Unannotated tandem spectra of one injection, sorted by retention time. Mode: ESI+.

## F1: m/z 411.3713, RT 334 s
#mass/charge;intensity
409.2080;76
396.1478;89
373.0878;81
365.1935;87
364.1789;78
361.2416;96
356.1395;81
345.1224;85
259.1007;74
238.1502;89
222.1922;100
181.9877;85
121.0997;81
119.0827;96

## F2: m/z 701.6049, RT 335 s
#mass/charge;intensity
699.3686;100
664.4028;75
661.7180;92
604.7513;79
585.3483;77
579.3587;80
510.3471;75
436.1509;79
407.2272;77
277.1948;84
267.0884;89
195.0308;93
185.1418;74
165.1293;75

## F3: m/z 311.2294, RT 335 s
#mass/charge;intensity
309.1701;29
309.1227;28
292.2824;33
277.2149;29
245.0409;34
229.1991;34
225.0937;35
219.1332;37
195.1115;35
169.1190;36
151.9268;33
142.9342;100
118.8809;38
117.0698;36

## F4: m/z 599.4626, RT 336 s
#mass/charge;intensity
597.3564;100
484.3111;50
458.2192;46
454.2666;51
413.2136;49
396.6948;54
324.0337;53
311.1200;77
305.1718;60
261.1837;56
249.2199;50
189.9597;61
110.0687;49
109.0980;60

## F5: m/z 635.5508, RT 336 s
#mass/charge;intensity
633.4039;75
602.3906;81
584.2931;81
517.3297;84
481.2376;88
414.3200;79
346.2621;75
345.1377;81
305.8116;88
296.2490;77
273.1187;75
250.1789;89
203.1245;100
168.1036;81

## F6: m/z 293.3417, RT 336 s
#mass/charge;intensity
291.1548;47
282.2534;54
273.2224;86
271.1526;49
250.1884;48
229.1931;48
160.1496;100
160.1312;65
158.1126;55
144.0413;47
143.1281;47
139.0019;53
135.1210;55
101.0210;51

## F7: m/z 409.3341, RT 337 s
#mass/charge;intensity
407.2843;81
407.2380;78
390.0847;98
368.1851;69
351.1335;69
348.1941;83
317.2643;69
307.3204;100
275.1979;68
132.0532;75
131.0491;97
130.9853;86
129.0748;71
111.0416;68

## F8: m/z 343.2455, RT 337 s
#mass/charge;intensity
341.1642;46
326.3052;54
324.2560;57
321.6529;60
301.1684;64
300.1905;47
300.1653;57
299.1640;100
292.1776;65
214.1488;51
214.1284;46
202.1446;62
163.0751;46
91.0522;57

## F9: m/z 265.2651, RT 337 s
#mass/charge;intensity
263.1685;58
247.1700;81
228.8319;55
212.2458;11
205.1261;100
203.0907;64
163.1437;87
163.0039;70
136.1175;92
111.1151;57
94.9862;11

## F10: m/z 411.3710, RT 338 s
#mass/charge;intensity
409.1958;91
378.7162;91
356.0567;84
344.2245;97
339.2075;79
338.0833;79
308.6678;78
294.1018;100
269.1866;78
257.0452;79
249.1066;76
223.1661;83
157.1182;84
122.0958;81

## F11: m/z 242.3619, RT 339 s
#mass/charge;intensity
222.1180;100
166.9702;41
150.8054;69
138.0603;77
131.0032;75
125.1020;90

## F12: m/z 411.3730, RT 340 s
#mass/charge;intensity
409.1978;70
373.1252;89
371.0909;74
367.6835;74
366.4217;84
351.1768;82
329.1495;79
283.2796;70
277.1874;66
271.1353;70
258.1848;80
247.1752;79
184.0707;97
151.0568;100

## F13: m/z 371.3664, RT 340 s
#mass/charge;intensity
349.6868;56
309.2406;42
255.2341;100
243.0941;48
239.1639;46
236.1089;54
228.1632;48
227.1236;48
201.1040;39
187.1421;56
161.9988;65
147.0751;38
144.0695;48
133.0813;45

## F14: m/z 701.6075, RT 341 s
#mass/charge;intensity
683.6793;75
641.6321;100
553.3053;82
539.3177;93
387.2584;73
361.2030;82
359.2505;76
357.2845;76
281.0601;75
221.1073;78
180.0328;70
173.1241;70
151.0054;81
141.0498;72

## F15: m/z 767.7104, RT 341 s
#mass/charge;intensity
765.4081;83
764.4486;100
731.4725;52
677.3778;62
633.2225;58
529.3491;54
447.1175;53
341.1589;52
297.9146;58
235.1283;63
209.0594;56
179.0333;64
173.1084;56
153.1328;52

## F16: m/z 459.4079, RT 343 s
#mass/charge;intensity
456.7236;45
452.1891;51
449.2743;49
440.3191;45
426.3237;66
413.1770;45
396.1568;81
371.2479;57
355.1243;96
337.1120;100
287.1607;49
269.2055;48
215.1418;43
205.1253;51

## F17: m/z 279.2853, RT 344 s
#mass/charge;intensity
277.2204;56
277.0415;57
242.7622;60
236.1149;52
234.0677;70
203.0216;54
200.2245;60
163.1480;100
137.1309;71
133.0996;60
131.0894;57
107.0488;83
99.9117;81
97.9287;48

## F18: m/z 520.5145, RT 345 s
#mass/charge;intensity
517.3193;71
500.5803;28
483.3860;32
420.2040;29
418.9324;33
345.0402;36
336.0880;28
258.1017;39
184.0735;100
156.0895;32
124.9993;57
119.0824;29
112.9850;30
104.1070;57

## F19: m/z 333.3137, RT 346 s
#mass/charge;intensity
331.3046;96
331.1815;84
316.1865;88
315.1938;67
293.1806;90
289.7462;98
278.0428;80
271.0993;86
265.1758;92
175.0013;69
156.9458;63
143.0848;100
135.0026;73
116.0597;75

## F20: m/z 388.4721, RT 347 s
#mass/charge;intensity
386.3293;37
378.1737;16
359.1153;18
343.2280;15
288.1398;15
269.2442;100
256.7259;17
229.1563;18
215.9279;15
175.1515;16
166.8774;16
146.8750;16
133.9805;15
109.1040;19

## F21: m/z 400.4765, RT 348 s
#mass/charge;intensity
398.3191;39
391.7206;25
381.7107;25
379.6918;25
357.1543;27
354.6607;28
282.2792;38
282.2525;25
281.2446;100
237.0730;24
232.0964;28
167.1010;27
164.0949;21
95.0847;23

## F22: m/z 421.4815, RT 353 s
#mass/charge;intensity
374.2018;57
372.2259;72
363.3502;100
363.3236;69
340.2075;56
337.6835;71
307.0746;89
303.1333;72
299.8787;68
296.3066;77
255.9767;65
248.9738;63
133.1041;55
125.0905;68

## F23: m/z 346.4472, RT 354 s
#mass/charge;intensity
329.3212;71
328.3175;84
324.1682;38
321.0803;31
310.6624;39
310.3083;100
306.1238;31
289.1432;33
276.2338;39
255.1051;44
254.2129;35
211.8998;38
140.8158;36
133.0880;32

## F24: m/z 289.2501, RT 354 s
#mass/charge;intensity
287.1065;35
271.1676;56
247.1686;62
234.0888;98
233.0913;71
168.1466;31
167.8965;36
160.1324;45
141.9278;38
141.1371;100
140.1036;78
134.1184;78
133.0651;65
127.1126;95

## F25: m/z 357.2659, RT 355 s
#mass/charge;intensity
355.2787;60
355.1523;55
339.2942;55
338.9864;42
320.1718;45
315.1781;72
314.1840;100
297.2039;49
296.2990;49
257.1591;44
248.9895;41
179.1926;50
137.0912;43
92.0570;48

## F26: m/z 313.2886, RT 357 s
#mass/charge;intensity
302.0811;75
298.3089;82
297.1834;48
295.1757;100
294.2101;47
293.2143;56
293.1155;52
272.0105;46
271.1317;56
158.1144;48
149.0507;49
135.0025;46
127.0341;56
105.0681;47

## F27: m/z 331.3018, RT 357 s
#mass/charge;intensity
329.1636;50
314.1937;33
313.2844;51
313.1795;100
296.0868;56
291.1769;32
274.1346;32
253.2152;89
235.2045;31
211.1445;44
205.8152;43
201.0784;79
162.1379;37
133.0628;36

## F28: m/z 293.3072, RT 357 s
#mass/charge;intensity
291.1872;32
291.1497;16
274.0885;18
272.7165;22
266.2848;18
251.8802;15
232.2052;14
227.0733;17
161.1412;16
160.1317;100
142.1246;18
140.1060;18
140.0119;15
119.0822;18

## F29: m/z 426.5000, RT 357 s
#mass/charge;intensity
409.1783;68
387.1016;75
368.1931;100
357.1528;76
338.1335;75
307.2491;73
291.1973;68
285.1411;73
283.1889;90
224.1861;63
163.1021;63
144.0621;63
141.0923;83
106.0699;81

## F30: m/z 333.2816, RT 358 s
#mass/charge;intensity
331.1898;35
317.2485;33
314.1832;28
313.1787;29
296.1656;39
289.1535;24
253.2136;100
247.1093;20
235.0733;40
234.1499;28
153.0195;26
151.0983;44
133.1088;42
116.0725;34

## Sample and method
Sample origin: Homo sapiens
Acquired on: maXis
Study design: Skin swabs from many body sites of two healthy volunteers were analysed by LC-MS/MS to map the molecular composition of the skin surface in 3D. Beauty products used by the subjects and blanks are also included.
Method: electrospray ionization (positive), C18 reverse phase, maXis Impact
Material: skin swab
Clinical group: healthy
Extract: ethanol-water (1:1)
Title: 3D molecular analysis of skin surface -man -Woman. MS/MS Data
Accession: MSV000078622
